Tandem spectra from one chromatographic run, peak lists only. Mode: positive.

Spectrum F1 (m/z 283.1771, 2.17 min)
87.080|4%
89.060|32%
133.086|46%
147.079|4%
161.068|5%
177.090|4%
177.114|35%
178.115|7%
183.064|5%
195.120|5%
196.073|5%
244.032|5%
264.257|5%
283.176|100%

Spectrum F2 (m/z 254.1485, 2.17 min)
76.017|6%
95.092|6%
113.128|6%
148.133|6%
166.056|5%
190.001|6%
194.115|100%
195.119|16%
212.089|6%
218.794|8%
223.072|6%
227.046|6%
233.071|6%
254.146|26%

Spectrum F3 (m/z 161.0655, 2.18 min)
100.992|2%
104.033|2%
116.053|2%
125.100|2%
126.047|5%
129.937|2%
139.053|13%
143.112|3%
145.017|2%
148.055|3%
151.067|2%
152.057|4%
157.014|2%
161.065|100%

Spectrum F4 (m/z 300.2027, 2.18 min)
89.060|14%
90.064|4%
109.100|4%
133.085|25%
134.089|5%
177.063|4%
177.112|12%
195.122|8%
264.011|5%
283.176|100%
284.176|13%
286.177|6%
295.082|5%
300.207|8%

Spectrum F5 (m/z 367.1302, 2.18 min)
100.121|6%
183.104|6%
189.042|26%
207.055|8%
227.088|6%
233.070|18%
251.083|14%
259.092|6%
277.097|30%
314.986|7%
319.089|7%
321.122|100%
322.122|8%
365.142|8%

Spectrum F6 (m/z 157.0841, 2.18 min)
111.082|27%
115.961|27%
123.059|34%
126.949|18%
132.042|34%
133.025|32%
139.960|32%
141.088|20%
145.056|29%
146.961|22%
155.046|28%
157.085|100%

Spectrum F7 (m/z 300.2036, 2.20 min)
89.060|17%
90.064|5%
133.086|39%
134.088|4%
161.065|5%
177.113|14%
195.119|4%
221.140|6%
239.146|5%
282.136|3%
283.176|100%
284.181|11%
285.178|6%
300.207|6%

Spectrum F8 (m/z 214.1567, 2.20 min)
95.049|12%
95.102|14%
119.090|11%
123.095|14%
125.984|16%
143.996|19%
154.122|49%
158.008|11%
165.045|12%
171.150|100%
172.152|27%
180.165|12%
197.128|18%
214.156|22%

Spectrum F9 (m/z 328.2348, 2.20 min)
89.060|22%
118.004|12%
123.119|11%
133.089|15%
170.050|11%
184.997|11%
263.892|13%
281.159|12%
283.176|64%
284.175|25%
287.689|12%
310.141|12%
326.173|13%
328.238|100%

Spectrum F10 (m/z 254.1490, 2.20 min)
121.096|18%
131.088|19%
139.871|17%
161.068|18%
167.110|16%
171.994|18%
177.114|18%
194.115|100%
195.117|17%
204.018|17%
208.094|26%
237.083|17%
237.218|17%
247.968|16%

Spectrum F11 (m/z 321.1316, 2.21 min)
103.953|11%
162.937|8%
181.055|10%
233.077|7%
238.028|8%
249.110|10%
259.061|11%
261.131|8%
278.089|7%
279.063|8%
295.236|10%
319.136|54%
319.217|8%
321.131|100%

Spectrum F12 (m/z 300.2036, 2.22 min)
89.060|13%
133.084|27%
134.087|7%
137.075|5%
161.062|5%
177.114|13%
187.060|5%
190.058|5%
195.123|7%
257.243|6%
265.158|8%
280.231|5%
283.176|100%
284.176|9%

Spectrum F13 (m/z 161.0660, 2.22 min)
101.948|3%
102.006|4%
104.032|4%
114.971|3%
115.965|4%
117.038|7%
124.990|3%
125.030|3%
126.047|6%
135.050|4%
139.054|18%
145.017|4%
148.055|4%
161.065|100%

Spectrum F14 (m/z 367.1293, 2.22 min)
171.035|7%
189.041|21%
231.115|7%
233.069|17%
235.010|9%
237.126|8%
247.140|7%
277.097|28%
321.123|100%
322.122|18%
323.125|8%
347.189|7%
365.133|8%
367.128|8%

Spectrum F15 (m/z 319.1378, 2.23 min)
173.124|3%
174.086|4%
183.147|4%
187.105|4%
196.985|5%
232.021|4%
242.074|4%
243.059|4%
249.116|3%
261.130|20%
265.900|3%
270.090|3%
293.893|5%
319.136|100%

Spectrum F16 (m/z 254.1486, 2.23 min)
84.961|20%
117.967|20%
125.059|21%
129.054|27%
135.090|22%
189.061|23%
194.112|100%
195.057|24%
195.117|23%
195.168|20%
215.051|22%
219.171|20%
229.198|24%
240.099|21%

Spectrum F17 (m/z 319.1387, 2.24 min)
116.109|9%
137.063|10%
173.134|9%
205.060|9%
207.083|11%
234.062|8%
237.893|8%
252.106|12%
256.154|10%
261.130|12%
262.133|8%
265.173|10%
317.106|9%
319.135|100%

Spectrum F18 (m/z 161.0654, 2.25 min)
97.067|8%
98.104|8%
104.030|8%
114.046|9%
116.029|9%
121.023|8%
124.048|11%
126.043|11%
130.137|9%
132.060|9%
138.048|10%
139.052|12%
143.072|11%
161.065|100%

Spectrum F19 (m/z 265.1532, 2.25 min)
121.080|29%
157.102|32%
161.128|34%
166.088|79%
179.002|29%
183.986|29%
191.176|35%
213.048|34%
217.032|63%
220.121|31%
226.087|28%
244.075|29%
252.081|28%
265.156|100%

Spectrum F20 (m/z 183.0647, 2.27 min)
81.077|31%
97.974|27%
105.070|25%
113.965|47%
116.970|23%
123.042|27%
137.089|25%
154.061|27%
155.068|33%
159.066|30%
159.969|74%
178.996|29%
179.047|30%
183.063|100%

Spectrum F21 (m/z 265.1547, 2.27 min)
116.068|36%
165.088|37%
166.086|46%
167.068|38%
169.047|36%
173.050|32%
177.037|36%
198.123|32%
203.138|35%
208.095|36%
235.053|33%
235.129|31%
245.976|40%
265.153|100%

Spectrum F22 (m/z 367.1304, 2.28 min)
139.039|45%
217.043|48%
225.062|51%
242.040|47%
277.094|45%
277.131|54%
318.968|44%
321.119|52%
322.994|60%
324.211|48%
326.074|49%
347.171|72%
365.136|60%
365.182|100%

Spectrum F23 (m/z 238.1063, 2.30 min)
81.068|60%
86.095|53%
93.071|41%
95.082|41%
154.986|45%
173.132|42%
177.087|56%
195.090|44%
204.072|45%
207.060|50%
219.994|43%
223.081|50%
235.105|38%
238.106|100%

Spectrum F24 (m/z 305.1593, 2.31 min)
90.976|6%
95.090|7%
125.065|5%
137.059|21%
138.063|7%
244.131|5%
245.065|4%
248.090|4%
266.081|5%
268.069|5%
268.281|5%
270.080|4%
279.076|6%
305.157|100%

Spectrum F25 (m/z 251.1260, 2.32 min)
109.067|16%
137.061|19%
179.007|16%
181.053|20%
194.068|20%
195.082|18%
205.097|20%
214.926|20%
220.080|16%
225.077|20%
239.070|21%
241.093|20%
242.120|20%
251.124|100%

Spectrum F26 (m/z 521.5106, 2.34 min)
111.120|60%
175.088|56%
190.028|54%
227.064|68%
229.008|53%
234.011|45%
259.064|50%
388.086|58%
498.746|52%
501.091|45%
505.337|55%
507.488|100%
507.995|61%
516.488|50%

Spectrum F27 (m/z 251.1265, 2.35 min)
103.078|33%
109.065|43%
131.010|36%
138.039|34%
145.046|33%
151.074|32%
155.070|36%
183.077|34%
198.126|37%
201.236|33%
205.080|33%
228.924|33%
243.190|37%
251.125|100%

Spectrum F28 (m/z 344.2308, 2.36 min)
89.060|7%
133.086|27%
134.089|3%
177.113|10%
183.077|7%
185.082|3%
221.139|4%
283.178|4%
327.203|100%
328.205|19%
344.227|20%

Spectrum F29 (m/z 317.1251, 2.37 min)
133.048|31%
166.062|32%
167.069|31%
178.065|30%
192.081|31%
194.055|89%
195.059|39%
197.081|100%
204.074|35%
205.052|29%
209.078|68%
263.090|58%
281.101|68%
299.107|50%

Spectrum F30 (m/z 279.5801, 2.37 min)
147.045|54%
153.054|21%
154.063|20%
183.076|29%
186.083|21%
198.087|21%
212.073|24%
214.042|22%
259.066|100%
260.060|34%
268.071|84%
270.034|22%
270.760|21%
277.082|34%

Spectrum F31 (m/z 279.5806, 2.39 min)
93.075|47%
139.080|44%
142.085|35%
142.997|42%
147.042|100%
186.079|43%
191.066|39%
207.097|43%
220.068|42%
221.072|39%
231.139|43%
237.099|43%
259.062|39%
268.068|75%

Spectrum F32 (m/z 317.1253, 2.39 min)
157.004|50%
168.109|68%
185.078|52%
192.099|58%
193.047|59%
197.087|60%
201.061|65%
209.080|95%
223.060|100%
229.138|67%
234.092|50%
236.070|53%
298.166|52%
315.307|53%

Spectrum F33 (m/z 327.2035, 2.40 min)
89.060|40%
90.062|11%
90.092|12%
133.086|78%
134.090|20%
173.056|13%
177.112|38%
185.165|13%
221.139|24%
239.150|15%
283.174|17%
285.272|14%
296.108|12%
327.201|100%

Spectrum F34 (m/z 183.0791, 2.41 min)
95.088|17%
111.986|13%
113.962|15%
117.980|14%
123.088|13%
139.046|16%
139.060|14%
139.076|15%
159.966|31%
161.066|98%
172.047|17%
173.045|13%
181.063|18%
183.078|100%

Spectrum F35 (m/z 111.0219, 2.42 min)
79.017|48%
82.017|41%
83.999|22%
87.005|45%
88.028|45%
97.007|39%
97.029|11%
99.011|41%
100.016|54%
100.089|12%
109.020|100%
111.025|37%

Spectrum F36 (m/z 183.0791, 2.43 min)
116.973|15%
125.986|13%
139.079|13%
141.961|46%
142.979|12%
143.043|13%
147.078|12%
153.067|13%
159.963|19%
161.064|13%
161.116|12%
165.019|14%
172.148|13%
183.078|100%

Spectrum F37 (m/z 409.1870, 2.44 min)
76.038|37%
90.060|36%
177.061|36%
233.062|36%
264.076|38%
273.127|38%
299.197|34%
307.101|64%
311.165|38%
315.244|42%
365.149|62%
375.669|40%
382.053|37%
409.182|100%

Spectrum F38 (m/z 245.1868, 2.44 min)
86.097|100%
87.104|35%
113.094|34%
156.101|36%
165.022|36%
197.125|39%
203.073|40%
207.026|38%
209.142|52%
210.162|41%
211.138|38%
225.071|85%
227.094|46%
245.189|36%

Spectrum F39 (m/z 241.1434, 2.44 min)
101.059|24%
118.092|24%
137.063|28%
161.068|29%
172.034|31%
182.930|23%
183.060|29%
183.096|23%
195.068|29%
201.093|35%
201.977|31%
205.092|31%
225.158|25%
241.142|100%

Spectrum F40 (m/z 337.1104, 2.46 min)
132.111|53%
137.135|51%
143.117|54%
162.027|50%
168.096|51%
181.044|64%
209.081|52%
209.136|47%
225.110|49%
280.164|49%
309.167|49%
310.081|58%
322.168|47%
337.108|100%

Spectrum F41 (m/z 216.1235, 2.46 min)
113.096|83%
114.102|43%
137.023|37%
139.076|35%
150.112|39%
151.072|38%
155.140|35%
157.092|45%
171.004|59%
171.100|43%
181.053|53%
183.024|36%
186.060|100%
193.005|33%

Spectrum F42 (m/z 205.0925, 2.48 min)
113.043|1%
117.039|1%
126.044|1%
139.051|2%
145.014|1%
161.064|12%
163.057|1%
174.072|1%
183.077|12%
184.081|1%
187.026|1%
189.043|2%
196.086|1%
205.093|100%

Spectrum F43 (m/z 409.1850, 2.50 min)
103.050|3%
105.092|3%
177.114|3%
227.052|3%
248.184|3%
253.987|3%
271.092|3%
277.101|3%
330.144|3%
333.086|3%
349.192|5%
373.016|3%
407.186|16%
409.183|100%

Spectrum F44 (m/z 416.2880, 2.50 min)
133.090|20%
134.092|9%
177.111|10%
205.089|10%
213.121|11%
221.137|12%
279.083|9%
312.012|9%
328.053|9%
371.228|62%
372.234|16%
377.124|11%
395.188|10%
416.284|100%

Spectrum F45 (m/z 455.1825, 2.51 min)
183.091|13%
189.043|20%
205.089|12%
205.109|12%
207.054|12%
233.070|28%
251.081|40%
259.084|14%
277.094|13%
303.117|16%
365.145|21%
409.174|100%
410.175|22%
453.223|22%

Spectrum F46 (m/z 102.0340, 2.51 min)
78.994|4%
79.018|96%
81.932|10%
88.023|100%
91.030|16%
92.066|7%
95.030|12%
97.032|35%
99.896|5%
99.996|3%
100.034|27%

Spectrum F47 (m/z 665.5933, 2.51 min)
144.071|8%
183.079|13%
205.090|100%
206.089|21%
341.089|11%
358.183|8%
372.117|10%
376.209|9%
381.089|12%
490.157|11%
519.592|11%
559.625|10%
561.741|10%
623.239|10%

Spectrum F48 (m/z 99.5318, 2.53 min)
75.011|58%
79.015|49%
84.958|58%
85.011|34%
88.024|76%
97.009|100%
97.031|55%

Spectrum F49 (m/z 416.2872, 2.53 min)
89.056|31%
110.063|31%
149.026|38%
165.089|30%
196.031|30%
222.980|30%
233.083|39%
250.088|31%
273.015|35%
274.135|33%
328.176|33%
343.102|39%
371.233|90%
416.283|100%

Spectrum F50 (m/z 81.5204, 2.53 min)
76.514|75%
79.018|100%
79.517|79%

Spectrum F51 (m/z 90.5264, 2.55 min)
79.018|100%
88.004|31%
88.023|97%

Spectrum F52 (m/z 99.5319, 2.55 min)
79.019|100%
80.988|93%
88.006|98%
91.028|90%
97.011|88%

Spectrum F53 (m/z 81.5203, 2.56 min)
79.020|100%

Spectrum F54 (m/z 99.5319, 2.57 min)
88.022|100%
88.092|18%
97.007|49%

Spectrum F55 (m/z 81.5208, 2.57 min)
75.009|41%
79.019|100%
79.180|41%

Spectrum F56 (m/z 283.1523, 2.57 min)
177.005|33%
188.055|21%
200.067|24%
223.013|21%
227.079|21%
236.076|23%
243.052|22%
247.137|22%
251.082|54%
255.279|24%
260.090|21%
265.142|28%
271.101|24%
283.152|100%

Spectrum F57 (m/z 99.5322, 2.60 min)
79.019|100%
82.017|67%
87.002|85%
88.021|74%
96.012|51%
97.006|77%
97.029|98%

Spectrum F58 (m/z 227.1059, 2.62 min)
117.989|1%
136.047|1%
143.958|1%
158.129|2%
161.063|5%
171.039|1%
174.072|2%
183.079|11%
185.859|1%
189.044|3%
205.093|19%
206.093|1%
215.057|2%
227.105|100%

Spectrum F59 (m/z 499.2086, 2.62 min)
181.057|20%
199.058|12%
226.075|13%
233.070|25%
251.086|13%
271.115|13%
277.093|21%
279.066|12%
411.181|19%
453.199|100%
454.209|33%
455.213|17%
456.207|13%
497.265|27%

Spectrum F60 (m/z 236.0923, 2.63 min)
96.092|49%
103.072|56%
138.033|65%
139.110|56%
148.039|49%
160.042|98%
188.132|52%
190.023|51%
191.100|61%
194.041|48%
206.128|50%
219.095|50%
226.159|51%
236.092|100%

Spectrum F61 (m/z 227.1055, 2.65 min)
93.069|4%
119.087|4%
128.950|4%
143.958|8%
160.054|4%
189.046|6%
191.113|4%
194.069|4%
200.101|4%
205.092|18%
207.103|4%
208.061|6%
209.154|7%
227.104|100%

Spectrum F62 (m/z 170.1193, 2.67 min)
79.054|14%
95.096|15%
97.103|15%
107.086|25%
109.102|14%
125.095|29%
129.068|15%
152.107|35%
153.042|14%
153.094|15%
154.118|19%
155.106|20%
168.034|15%
170.119|100%

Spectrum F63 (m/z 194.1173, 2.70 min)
97.994|17%
113.976|14%
120.077|15%
139.991|12%
147.113|13%
155.011|14%
160.056|17%
162.838|14%
168.003|13%
168.081|13%
171.994|14%
178.063|13%
181.975|16%
194.117|100%

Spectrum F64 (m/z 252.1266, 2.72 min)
111.040|22%
116.001|22%
120.049|25%
142.059|23%
157.017|24%
163.067|29%
167.043|28%
194.118|36%
199.101|31%
205.160|22%
219.086|26%
229.097|23%
246.072|26%
252.127|100%

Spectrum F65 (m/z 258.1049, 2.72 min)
89.056|24%
125.057|20%
137.056|20%
143.107|22%
149.029|22%
155.110|20%
162.047|32%
166.989|20%
169.101|23%
185.059|22%
204.072|22%
205.085|25%
249.132|26%
258.102|100%

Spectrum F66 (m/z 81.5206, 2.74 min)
78.999|50%
79.016|100%
79.178|15%

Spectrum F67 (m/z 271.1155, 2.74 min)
99.045|43%
107.051|41%
121.015|46%
142.950|42%
158.958|42%
181.069|42%
193.096|45%
231.056|83%
237.013|43%
252.074|46%
260.116|42%
263.132|46%
269.024|43%
271.115|100%

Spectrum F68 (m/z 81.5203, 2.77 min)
79.017|100%

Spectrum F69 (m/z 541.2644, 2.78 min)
95.008|2%
198.967|2%
249.123|2%
271.130|4%
463.125|2%
480.476|2%
498.499|4%
498.992|3%
507.502|3%
508.020|3%
510.131|2%
518.987|2%
539.268|2%
541.262|100%

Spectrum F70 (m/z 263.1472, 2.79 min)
89.061|61%
133.085|71%
144.075|100%
147.072|52%
165.068|42%
166.087|90%
181.082|41%
186.000|58%
188.101|84%
210.111|83%
219.118|45%
221.141|47%
241.130|48%
261.122|44%

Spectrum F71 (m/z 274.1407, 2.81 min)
89.058|4%
106.088|4%
111.041|5%
163.036|4%
177.079|5%
193.077|5%
197.013|4%
198.078|4%
199.094|4%
206.079|5%
229.083|4%
230.100|5%
244.063|5%
274.140|100%

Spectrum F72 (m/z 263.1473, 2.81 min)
133.087|40%
144.074|51%
144.977|34%
162.031|33%
166.092|100%
188.099|74%
197.116|40%
213.031|40%
221.119|34%
235.085|41%
239.135|35%
241.130|36%
253.099|35%
260.113|34%

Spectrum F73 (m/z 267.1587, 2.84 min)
83.082|21%
119.081|27%
125.061|22%
138.057|23%
155.994|22%
171.041|24%
198.042|23%
200.044|22%
209.087|26%
246.079|22%
248.052|25%
249.114|55%
265.131|22%
267.158|100%

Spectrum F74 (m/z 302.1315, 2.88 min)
138.029|63%
139.033|49%
140.030|51%
160.042|31%
161.047|80%
162.045|40%
182.055|48%
204.073|75%
207.018|38%
227.085|52%
251.044|41%
257.101|33%
265.125|31%
302.132|100%

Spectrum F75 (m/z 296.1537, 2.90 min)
89.056|2%
133.100|2%
136.979|2%
155.075|2%
176.037|2%
182.057|2%
182.077|2%
195.056|3%
211.066|3%
219.104|2%
220.089|2%
287.156|2%
294.146|4%
296.153|100%

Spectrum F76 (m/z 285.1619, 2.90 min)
88.930|24%
89.060|63%
133.090|39%
135.108|20%
144.076|70%
166.091|100%
188.100|32%
194.088|20%
217.100|22%
248.125|22%
257.108|23%
266.082|20%
267.174|25%
285.162|34%

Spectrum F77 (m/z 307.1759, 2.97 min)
89.060|67%
107.070|12%
133.087|62%
134.085|11%
144.077|98%
166.091|100%
177.113|39%
178.111|15%
188.103|61%
189.104|14%
210.115|40%
221.138|25%
222.138|12%
232.130|20%

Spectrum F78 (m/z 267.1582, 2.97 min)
148.121|4%
157.082|3%
166.092|3%
169.091|4%
173.064|3%
201.005|3%
215.019|3%
225.050|3%
249.113|12%
249.141|5%
249.145|5%
250.151|5%
255.047|3%
267.159|100%

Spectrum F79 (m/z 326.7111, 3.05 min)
89.060|100%
133.086|69%
137.060|30%
144.077|74%
163.077|68%
166.088|94%
175.097|35%
177.111|45%
188.105|50%
199.122|36%
210.119|71%
254.148|34%
295.132|26%
318.190|50%

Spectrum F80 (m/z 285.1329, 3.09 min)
109.067|11%
117.095|10%
130.062|12%
133.059|10%
133.105|11%
177.069|13%
254.063|10%
262.171|10%
263.097|12%
266.166|12%
268.147|11%
274.721|11%
279.003|12%
285.132|100%

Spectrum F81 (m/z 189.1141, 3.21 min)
83.087|4%
97.101|21%
107.084|10%
121.969|5%
125.096|27%
126.099|8%
131.063|5%
135.082|5%
143.104|10%
148.914|5%
159.971|5%
171.102|59%
172.109|7%
189.113|100%

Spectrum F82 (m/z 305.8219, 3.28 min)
146.848|3%
161.063|6%
175.083|4%
189.047|6%
196.086|10%
218.097|3%
227.103|6%
233.070|5%
240.107|3%
259.088|3%
262.125|4%
277.091|8%
278.096|3%
305.820|100%

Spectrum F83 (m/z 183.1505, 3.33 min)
100.102|11%
109.127|21%
120.004|11%
123.079|12%
125.090|11%
141.994|20%
146.144|13%
151.092|13%
156.182|100%
160.094|13%
162.009|12%
171.111|12%
180.177|11%
183.150|20%

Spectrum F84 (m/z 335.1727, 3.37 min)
80.055|11%
120.045|9%
122.075|10%
144.078|12%
145.021|9%
166.090|9%
181.082|9%
189.086|9%
233.071|19%
265.167|9%
277.107|12%
293.297|10%
333.141|10%
335.173|100%

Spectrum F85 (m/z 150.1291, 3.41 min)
97.988|2%
107.974|3%
110.013|2%
118.053|3%
128.019|3%
131.960|3%
132.005|12%
133.009|2%
135.105|5%
139.009|3%
150.128|100%

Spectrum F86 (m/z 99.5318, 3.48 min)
79.015|91%
79.997|78%
80.989|77%
87.008|88%
88.022|100%
94.039|48%

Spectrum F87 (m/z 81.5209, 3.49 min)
79.020|100%
79.343|83%

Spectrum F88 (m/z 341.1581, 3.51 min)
80.052|14%
102.058|11%
137.091|15%
141.087|12%
158.121|13%
173.082|11%
199.122|12%
229.108|12%
239.132|13%
267.190|12%
278.212|11%
291.133|13%
339.175|11%
341.159|100%

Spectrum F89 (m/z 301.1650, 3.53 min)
95.007|26%
114.971|24%
121.067|21%
124.033|23%
137.062|100%
145.106|21%
163.105|20%
164.113|26%
177.008|21%
189.107|20%
195.090|21%
203.113|22%
241.085|23%
283.152|46%

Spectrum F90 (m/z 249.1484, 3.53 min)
157.002|40%
165.027|60%
169.097|39%
178.122|46%
204.081|38%
219.048|49%
220.092|47%
226.037|47%
227.109|51%
229.081|38%
230.082|50%
230.148|38%
231.064|44%
249.147|100%

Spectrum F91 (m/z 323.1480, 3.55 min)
85.027|8%
125.991|10%
137.063|8%
184.065|8%
207.023|11%
213.132|8%
217.105|11%
228.981|12%
233.074|9%
251.165|9%
259.106|9%
269.129|8%
313.088|9%
323.145|100%

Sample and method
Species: Homo sapiens
MS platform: maXis
Study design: Molecular traces left on hands and phones were sampled from volunteers, repeated 4 months after a first collection. The study asks how stable personal skin and lifestyle chemistry is on hands and phones over time.
Extract: ethanol-water (1:1)
Material: hand skin swab
Method: maXis Impact, ESI positive
Time: 4 months after first collection (Time2)
Title: Trace detection 10 volunteers 4 months later Time2
Accession: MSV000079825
